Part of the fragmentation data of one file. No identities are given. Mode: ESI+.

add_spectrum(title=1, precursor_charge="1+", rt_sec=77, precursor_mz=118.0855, peaks=[(100.934, 100)])

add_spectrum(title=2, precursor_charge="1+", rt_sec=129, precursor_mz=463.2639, peaks=[(123.039, 52), (125.016, 59), (171.111, 50), (189.124, 42), (196.101, 38), (206.088, 49), (248.132, 38), (333.163, 39), (333.206, 100), (334.202, 62)])

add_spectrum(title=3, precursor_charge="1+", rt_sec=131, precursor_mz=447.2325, peaks=[(173.093, 100), (174.096, 46), (175.071, 37), (217.117, 39), (229.105, 49), (230.123, 78), (232.102, 29), (273.136, 30), (317.170, 62), (319.145, 28)])

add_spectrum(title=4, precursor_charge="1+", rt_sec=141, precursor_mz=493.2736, peaks=[(123.040, 41), (138.063, 20), (139.032, 22), (207.095, 14), (249.143, 26), (297.012, 14), (331.190, 24), (349.197, 100), (350.194, 40), (363.160, 19)])

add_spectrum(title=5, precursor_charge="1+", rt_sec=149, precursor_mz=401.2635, peaks=[(107.084, 66), (121.058, 58), (131.087, 50), (137.092, 42), (157.099, 64), (161.124, 81), (183.114, 62), (199.114, 78), (213.121, 100), (401.258, 43)])

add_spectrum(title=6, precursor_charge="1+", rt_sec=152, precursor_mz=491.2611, peaks=[(171.041, 7), (177.047, 8), (230.102, 8), (301.139, 6), (347.176, 11), (348.180, 11), (431.234, 10), (445.252, 6), (473.246, 15), (491.257, 100)])

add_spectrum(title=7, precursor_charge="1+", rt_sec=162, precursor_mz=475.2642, peaks=[(122.991, 9), (164.999, 12), (187.091, 9), (189.032, 30), (190.041, 10), (231.080, 34), (232.088, 8), (331.136, 100), (332.140, 28), (373.148, 9)])

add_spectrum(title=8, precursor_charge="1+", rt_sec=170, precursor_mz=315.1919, peaks=[(119.031, 100), (120.036, 46), (129.056, 31), (131.034, 32), (157.048, 28), (172.075, 28), (179.031, 28), (191.049, 31), (196.041, 40), (201.028, 37)])

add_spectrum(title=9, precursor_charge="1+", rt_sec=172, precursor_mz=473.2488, peaks=[(122.989, 33), (173.036, 12), (243.044, 17), (243.075, 13), (259.073, 15), (293.079, 16), (329.120, 100), (330.121, 30), (345.154, 14), (429.200, 18)])

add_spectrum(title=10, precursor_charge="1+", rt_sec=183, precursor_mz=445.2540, peaks=[(125.015, 8), (162.105, 13), (173.090, 17), (215.134, 28), (216.142, 12), (257.142, 11), (315.189, 100), (316.195, 23), (317.195, 9), (357.203, 10)])

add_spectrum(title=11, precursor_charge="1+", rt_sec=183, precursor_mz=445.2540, peaks=[(121.097, 20), (155.036, 19), (173.098, 27), (187.153, 19), (216.147, 19), (217.109, 24), (225.109, 26), (315.193, 100), (316.191, 45), (375.042, 27)])

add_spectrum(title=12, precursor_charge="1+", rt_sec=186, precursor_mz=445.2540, peaks=[(107.966, 16), (122.988, 23), (137.002, 19), (138.003, 28), (221.070, 17), (289.125, 16), (300.112, 17), (313.114, 19), (315.138, 100), (316.140, 36)])

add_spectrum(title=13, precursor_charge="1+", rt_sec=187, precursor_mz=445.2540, peaks=[(119.036, 12), (121.012, 13), (122.992, 34), (172.996, 12), (178.040, 12), (179.042, 12), (213.113, 11), (287.090, 15), (315.139, 100), (316.139, 30)])

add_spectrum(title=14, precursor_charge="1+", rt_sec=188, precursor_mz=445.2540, peaks=[(122.990, 13), (124.970, 13), (133.051, 13), (148.030, 12), (163.977, 11), (198.082, 10), (256.073, 16), (257.092, 10), (271.106, 12), (315.139, 100)])

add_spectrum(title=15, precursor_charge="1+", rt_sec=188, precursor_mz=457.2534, peaks=[(109.012, 29), (111.031, 30), (122.988, 39), (138.980, 35), (187.050, 38), (189.030, 36), (189.044, 45), (223.037, 46), (397.183, 83), (398.186, 100)])

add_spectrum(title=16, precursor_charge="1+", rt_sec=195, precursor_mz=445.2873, peaks=[(105.002, 43), (124.971, 100), (125.971, 52), (145.044, 56), (189.110, 61), (202.074, 50), (255.010, 41), (357.188, 46), (371.156, 46), (428.199, 50)])

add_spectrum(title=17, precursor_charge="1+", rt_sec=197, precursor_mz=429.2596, peaks=[(107.039, 14), (118.995, 17), (122.989, 100), (124.969, 61), (125.058, 22), (151.059, 20), (164.000, 11), (172.065, 15), (187.089, 14), (218.922, 13)])

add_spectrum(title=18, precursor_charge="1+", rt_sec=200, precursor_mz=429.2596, peaks=[(107.034, 22), (122.990, 100), (123.993, 30), (124.969, 47), (125.042, 11), (157.045, 13), (159.063, 18), (179.012, 17), (299.149, 20), (341.152, 11)])

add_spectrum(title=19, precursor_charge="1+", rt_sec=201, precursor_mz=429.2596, peaks=[(107.036, 35), (122.995, 100), (124.970, 80), (144.041, 34), (149.043, 36), (160.077, 35), (197.019, 79), (210.085, 42), (299.144, 44), (413.209, 39)])

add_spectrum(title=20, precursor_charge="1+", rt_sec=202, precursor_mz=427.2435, peaks=[(107.035, 18), (122.991, 100), (124.971, 60), (161.022, 28), (163.005, 24), (197.025, 37), (201.110, 22), (209.023, 17), (227.066, 23), (239.078, 29)])

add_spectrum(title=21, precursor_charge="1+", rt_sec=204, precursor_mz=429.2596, peaks=[(121.056, 18), (122.991, 100), (123.992, 14), (124.971, 79), (125.996, 9), (154.025, 9), (197.028, 11), (197.086, 9), (299.140, 12), (342.158, 9)])

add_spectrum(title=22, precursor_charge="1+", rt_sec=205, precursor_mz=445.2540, peaks=[(105.073, 77), (107.037, 90), (108.979, 100), (124.969, 65), (133.048, 64), (173.077, 79), (190.038, 66), (211.990, 80), (283.115, 87), (341.141, 68)])

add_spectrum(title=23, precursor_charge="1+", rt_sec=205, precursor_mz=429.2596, peaks=[(122.990, 70), (124.970, 47), (125.969, 43), (135.069, 47), (159.067, 39), (198.049, 45), (209.023, 100), (244.119, 46), (246.105, 51), (300.144, 70)])

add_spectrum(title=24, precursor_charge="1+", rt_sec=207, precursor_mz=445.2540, peaks=[(120.005, 21), (122.990, 100), (124.974, 25), (137.047, 14), (139.027, 23), (149.005, 10), (173.040, 11), (187.096, 11), (213.104, 13), (216.077, 16)])

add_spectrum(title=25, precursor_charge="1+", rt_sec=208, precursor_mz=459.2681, peaks=[(108.002, 5), (122.019, 8), (148.033, 4), (164.022, 4), (173.039, 13), (215.089, 4), (271.107, 4), (315.140, 100), (316.142, 38), (357.148, 14)])

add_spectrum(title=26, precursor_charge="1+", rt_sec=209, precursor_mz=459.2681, peaks=[(123.033, 6), (145.009, 7), (147.020, 7), (165.037, 11), (173.044, 12), (215.092, 8), (285.033, 6), (315.142, 100), (316.143, 18), (357.150, 11)])

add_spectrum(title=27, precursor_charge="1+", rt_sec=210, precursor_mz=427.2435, peaks=[(105.022, 74), (109.051, 41), (119.033, 43), (122.992, 100), (124.971, 78), (143.030, 34), (161.084, 33), (187.092, 37), (211.059, 37), (297.133, 73)])

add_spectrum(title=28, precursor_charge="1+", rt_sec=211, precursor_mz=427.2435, peaks=[(108.040, 10), (119.038, 14), (121.014, 14), (122.993, 100), (124.973, 19), (171.063, 10), (213.109, 11), (214.009, 12), (297.130, 48), (298.137, 19)])

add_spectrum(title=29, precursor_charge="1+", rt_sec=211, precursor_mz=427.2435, peaks=[(107.036, 23), (118.993, 23), (122.991, 100), (124.965, 34), (147.026, 33), (177.066, 26), (221.020, 18), (258.085, 17), (297.138, 39), (298.140, 19)])

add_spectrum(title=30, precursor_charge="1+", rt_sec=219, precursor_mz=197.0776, peaks=[(116.010, 8), (141.015, 18), (142.023, 100), (165.022, 30), (195.031, 9)])

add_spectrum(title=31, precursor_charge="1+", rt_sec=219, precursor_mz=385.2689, peaks=[(119.033, 25), (157.046, 23), (211.088, 15), (256.752, 21), (277.087, 22), (367.212, 100), (368.220, 80)])

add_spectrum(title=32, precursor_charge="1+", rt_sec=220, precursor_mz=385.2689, peaks=[(133.044, 9), (158.058, 57), (171.062, 16), (185.070, 54), (235.091, 41), (367.202, 100), (368.009, 21), (368.213, 53)])

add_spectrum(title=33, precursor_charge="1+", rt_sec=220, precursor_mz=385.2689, peaks=[(135.065, 86), (253.981, 77), (367.213, 100), (368.216, 75)])

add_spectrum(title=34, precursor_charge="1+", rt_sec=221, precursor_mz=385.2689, peaks=[(149.053, 67), (170.051, 52), (367.200, 87), (367.717, 25), (368.208, 66), (369.221, 100)])

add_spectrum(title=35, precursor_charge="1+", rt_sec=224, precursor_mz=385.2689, peaks=[(105.019, 40), (107.036, 51), (119.034, 57), (135.066, 63), (145.059, 37), (161.077, 45), (165.003, 78), (199.086, 98), (231.060, 100), (239.093, 42)])

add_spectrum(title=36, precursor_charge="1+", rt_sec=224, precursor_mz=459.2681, peaks=[(107.968, 30), (108.976, 45), (120.003, 27), (122.991, 54), (131.035, 26), (138.983, 70), (187.091, 13), (253.043, 13), (315.142, 100), (316.143, 28)])

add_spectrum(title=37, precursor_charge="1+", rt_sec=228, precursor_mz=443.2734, peaks=[(109.099, 19), (149.045, 10), (173.132, 12), (189.163, 11), (191.080, 14), (191.185, 12), (197.073, 11), (355.213, 8), (383.248, 23), (443.274, 100)])

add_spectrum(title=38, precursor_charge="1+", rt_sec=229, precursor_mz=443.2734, peaks=[(107.082, 6), (109.087, 5), (119.083, 8), (123.040, 34), (139.034, 17), (189.159, 9), (193.080, 7), (383.249, 12), (384.258, 5), (443.274, 100)])

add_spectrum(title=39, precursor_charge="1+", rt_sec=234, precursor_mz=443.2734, peaks=[(123.038, 62), (133.095, 16), (139.039, 47), (189.167, 11), (190.170, 13), (211.090, 25), (299.191, 19), (385.264, 20), (425.261, 11), (443.272, 100)])

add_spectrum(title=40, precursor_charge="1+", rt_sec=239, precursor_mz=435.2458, peaks=[(102.964, 100), (103.964, 5), (117.949, 51), (118.954, 6), (122.990, 7), (146.952, 33), (155.028, 5), (172.999, 5), (200.989, 5), (231.076, 5)])

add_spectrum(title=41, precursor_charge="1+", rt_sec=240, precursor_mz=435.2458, peaks=[(102.965, 100), (103.969, 4), (116.944, 3), (117.950, 36), (118.954, 6), (123.061, 4), (146.952, 16), (147.950, 2), (425.944, 2)])

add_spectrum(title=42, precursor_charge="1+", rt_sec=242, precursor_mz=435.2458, peaks=[(102.965, 100), (103.967, 9), (103.987, 2), (105.022, 4), (116.942, 17), (117.951, 70), (126.057, 5), (146.953, 20), (222.042, 5), (258.090, 2)])

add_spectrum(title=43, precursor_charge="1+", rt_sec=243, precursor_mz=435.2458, peaks=[(101.034, 5), (103.012, 100), (109.100, 7), (117.998, 53), (119.006, 8), (147.002, 38), (150.100, 7), (259.074, 9), (262.148, 5), (304.137, 5)])

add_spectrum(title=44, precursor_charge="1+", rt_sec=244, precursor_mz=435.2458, peaks=[(103.014, 100), (110.065, 5), (118.000, 58), (119.001, 17), (121.100, 5), (133.103, 5), (135.004, 6), (138.063, 5), (139.074, 4), (147.001, 40)])

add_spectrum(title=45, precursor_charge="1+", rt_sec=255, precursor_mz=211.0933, peaks=[(105.021, 43), (115.005, 58), (129.018, 100), (143.030, 76), (143.062, 3), (173.074, 87), (211.094, 62)])

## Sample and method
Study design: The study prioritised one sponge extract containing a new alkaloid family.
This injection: run type: standard; method: UPLC-QTOF MS/MS, Agilent 6545
Title: Marine Specimens Lab
